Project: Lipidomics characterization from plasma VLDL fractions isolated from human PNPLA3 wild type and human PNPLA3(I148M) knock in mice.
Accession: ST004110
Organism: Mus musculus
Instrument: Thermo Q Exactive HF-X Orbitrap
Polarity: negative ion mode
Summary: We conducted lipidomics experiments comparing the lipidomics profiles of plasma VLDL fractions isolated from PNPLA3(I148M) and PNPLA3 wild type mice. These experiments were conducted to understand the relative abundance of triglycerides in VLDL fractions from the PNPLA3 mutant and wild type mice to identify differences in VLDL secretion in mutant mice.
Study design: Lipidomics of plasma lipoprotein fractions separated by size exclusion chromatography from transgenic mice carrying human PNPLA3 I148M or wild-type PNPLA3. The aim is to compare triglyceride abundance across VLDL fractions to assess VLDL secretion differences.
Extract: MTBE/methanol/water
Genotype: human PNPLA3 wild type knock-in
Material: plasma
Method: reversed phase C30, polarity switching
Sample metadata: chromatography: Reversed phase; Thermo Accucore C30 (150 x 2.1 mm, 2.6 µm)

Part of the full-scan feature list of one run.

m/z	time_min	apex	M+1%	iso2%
357.1161	8.04	6.1e4	-	-
317.0968	8.04	6.1e4	-	-
236.9298	8.06	9.9e4	-	-
250.1601	8.08	9.6e4	-	-
330.1121	8.08	6.9e4	-	-
372.1141	8.09	8.7e4	-	-
294.9539	8.09	8.5e4	-	-
287.0693	8.09	5.9e4	-	-
249.0518	8.11	1.7e5	-	-
249.0102	8.11	1.2e5	-	-
247.7951	8.11	9.6e4	-	-
229.0082	8.11	5.6e4	-	-
794.9525	8.12	8.5e4	-	-
353.9549	8.12	8.0e4	-	-
249.9635	8.12	7.3e4	-	-
384.9486	8.14	8.1e4	-	-
668.8433	8.17	6.1e4	-	-
621.8677	8.18	8.7e4	-	-
573.8912	8.18	6.8e4	-	-
237.0757	8.18	6.5e4	-	-
490.8591	8.18	6.0e4	-	-
644.8051	8.18	5.7e4	-	-
299.0981	8.21	8.9e4	-	-
556.8716	8.21	7.8e4	-	-
357.1162	8.21	7.2e4	-	-
367.1352	8.21	6.6e4	-	-
209.1542	8.23	6.0e4	-	-
736.5864	8.23	5.8e4	-	-
224.9654	8.26	1.2e5	-	-
456.8983	8.26	8.2e4	-	-
362.8764	8.26	5.8e4	-	-
353.9548	8.27	7.2e4	-	-
222.8786	8.29	5.7e4	-	-
688.9579	8.31	6.7e4	-	-
508.8942	8.31	6.0e4	-	-
584.8409	8.31	5.5e4	-	-
346.9974	8.33	6.4e4	-	-
472.9122	8.34	7.2e4	-	-
262.9898	8.34	6.7e4	-	-
249.9639	8.36	1.2e5	-	-
590.8984	8.36	7.4e4	-	-
304.9144	8.36	6.3e4	-	-
248.8305	8.37	1.2e5	-	-
284.9430	8.37	1.1e5	-	-
554.9395	8.39	8.9e4	-	-
396.8919	8.39	7.5e4	-	-
231.0483	8.39	7.2e4	-	-
486.9527	8.39	6.5e4	-	-
587.9072	8.39	6.3e4	-	-
621.8676	8.39	6.2e4	-	-
636.8784	8.39	5.9e4	-	-
428.1878	8.40	1.1e5	-	-
534.9320	8.40	1.0e5	-	-
458.8950	8.40	9.7e4	-	-
253.1451	8.40	9.5e4	-	-
343.1243	8.40	9.4e4	-	-
666.8475	8.40	7.3e4	-	-
688.7868	8.40	6.8e4	-	-
556.8722	8.40	6.2e4	-	-
342.0535	8.40	5.7e4	-	-
247.7949	8.42	9.2e4	-	-
357.0646	8.42	6.6e4	-	-
600.9196	8.42	6.2e4	-	-
300.0815	8.42	5.8e4	-	-
383.1902	8.43	1.2e5	-	-
616.8708	8.43	9.5e4	-	-
586.8382	8.43	7.7e4	-	-
311.0481	8.43	6.0e4	-	-
250.9807	8.46	9.0e4	-	-
770.9611	8.46	8.3e4	-	-
314.9095	8.48	1.3e5	-	-
367.1361	8.48	6.8e4	-	-
317.0966	8.48	6.4e4	-	-
249.9638	8.51	9.7e4	-	-
357.1166	8.51	6.5e4	-	-
243.0605	8.52	9.9e4	-	-
634.8816	8.52	8.2e4	-	-
492.8563	8.52	7.9e4	-	-
548.9484	8.54	5.7e4	-	-
267.0681	8.55	8.0e4	-	-
294.9542	8.55	7.5e4	-	-
362.9419	8.55	6.1e4	-	-
280.0899	8.58	6.4e4	-	-
616.8708	8.59	7.0e4	-	-
208.0727	8.61	7.8e4	-	-
573.8919	8.62	7.7e4	-	-
222.8782	8.62	5.5e4	-	-
250.9807	8.65	9.2e4	-	-
508.8938	8.65	7.5e4	-	-
372.1277	8.65	7.0e4	-	-
357.0644	8.65	6.8e4	-	-
249.0099	8.67	1.7e5	-	-
330.1121	8.67	7.9e4	-	-
638.8131	8.67	7.3e4	-	-
317.0827	8.67	5.5e4	-	-
248.7304	8.68	1.1e5	-	-
248.8267	8.68	1.0e5	-	-
540.9237	8.70	5.4e4	-	-
317.0967	8.71	6.5e4	-	-
325.1846	8.73	9.7e4	-	-
587.9070	8.73	7.2e4	-	-
586.8382	8.76	8.3e4	-	-
838.9490	8.77	7.4e4	-	-
582.8832	8.77	5.4e4	-	-
224.9631	8.79	1.5e5	-	-
248.9370	8.79	1.3e5	-	-
288.1403	8.80	6.7e4	-	-
362.8762	8.82	6.4e4	-	-
466.9447	8.83	8.5e4	-	-
262.9897	8.83	8.3e4	-	-
244.1140	8.83	7.3e4	-	-
794.9513	8.83	6.5e4	-	-
284.9430	8.83	6.4e4	-	-
540.9245	8.83	5.8e4	-	-
222.8783	8.86	7.8e4	-	-
301.5264	8.86	5.4e4	-	-
317.0824	8.86	5.3e4	-	-
249.1185	8.89	1.0e5	-	-
590.8987	8.90	6.7e4	-	-
372.1141	8.92	9.1e4	-	-
280.0900	8.92	6.7e4	-	-
253.1450	8.93	9.5e4	-	-
359.1081	8.93	7.2e4	-	-
369.1034	8.95	6.7e4	-	-
353.9549	8.96	7.8e4	-	-
299.0981	8.96	6.4e4	-	-
230.0415	8.98	7.6e4	-	-
249.2142	8.98	7.0e4	-	-
245.9892	9.01	1.0e5	-	-
228.9053	9.02	6.7e4	-	-
242.1767	9.04	8.7e4	-	-
456.8982	9.05	6.3e4	-	-
587.9064	9.05	5.3e4	-	-
243.0604	9.07	8.2e4	-	-
362.9417	9.07	7.9e4	-	-
590.8984	9.07	6.9e4	-	-
248.9358	9.08	1.2e5	-	-
248.8299	9.11	1.0e5	-	-
244.1140	9.11	8.7e4	-	-
688.9588	9.11	7.4e4	-	-
492.8571	9.11	5.3e4	-	-
602.8535	9.13	6.5e4	-	-
550.9452	9.14	1.0e5	-	-
634.8821	9.14	6.9e4	-	-
229.0080	9.14	6.8e4	-	-
230.0415	9.15	7.1e4	-	-
588.8354	9.15	5.7e4	-	-
458.8950	9.18	8.4e4	-	-
224.9597	9.20	1.2e5	-	-
201.0990	9.20	1.0e5	-	-
610.8429	9.21	7.7e4	-	-
228.9054	9.23	5.9e4	-	-
542.8542	9.26	7.4e4	-	-
640.8106	9.29	7.7e4	-	-
372.1278	9.29	6.1e4	-	-
248.7300	9.30	1.2e5	-	-
249.2139	9.30	9.2e4	-	-
576.8832	9.33	6.1e4	-	-
236.9299	9.35	8.6e4	-	-
590.8983	9.35	6.6e4	-	-
514.9220	9.35	6.2e4	-	-
638.8134	9.35	5.8e4	-	-
250.1603	9.36	1.2e5	-	-
247.7951	9.36	1.0e5	-	-
616.8712	9.36	6.2e4	-	-
207.9310	9.38	9.0e4	-	-
668.8437	9.38	5.8e4	-	-
458.8948	9.41	7.1e4	-	-
688.9575	9.42	6.1e4	-	-
299.0980	9.42	5.7e4	-	-
534.9321	9.44	7.1e4	-	-
640.8102	9.45	8.7e4	-	-
301.5266	9.45	5.8e4	-	-
249.1174	9.46	1.0e5	-	-
228.9054	9.48	8.7e4	-	-
456.8981	9.48	7.4e4	-	-
245.9891	9.48	7.2e4	-	-
838.9491	9.49	9.4e4	-	-
726.6460	9.49	9.3e4	-	-
658.8205	9.51	6.4e4	-	-
346.9975	9.51	6.4e4	-	-
230.0416	9.52	8.4e4	-	-
249.9637	9.54	7.9e4	-	-
357.1163	9.54	6.2e4	-	-
224.9585	9.55	1.2e5	-	-
343.1242	9.55	7.7e4	-	-
642.8078	9.55	7.2e4	-	-
514.8941	9.61	1.3e5	-	-
294.9540	9.61	7.2e4	-	-
353.9549	9.63	9.0e4	-	-
500.9069	9.64	8.5e4	-	-
735.5826	9.64	7.6e4	-	-
249.2143	9.66	1.1e5	-	-
299.0981	9.69	7.7e4	-	-
253.1450	9.69	7.5e4	-	-
208.0726	9.70	1.1e5	-	-
472.9361	9.70	9.7e4	-	-
242.1766	9.70	9.0e4	-	-
280.0899	9.70	6.7e4	-	-
794.9513	9.72	6.0e4	-	-
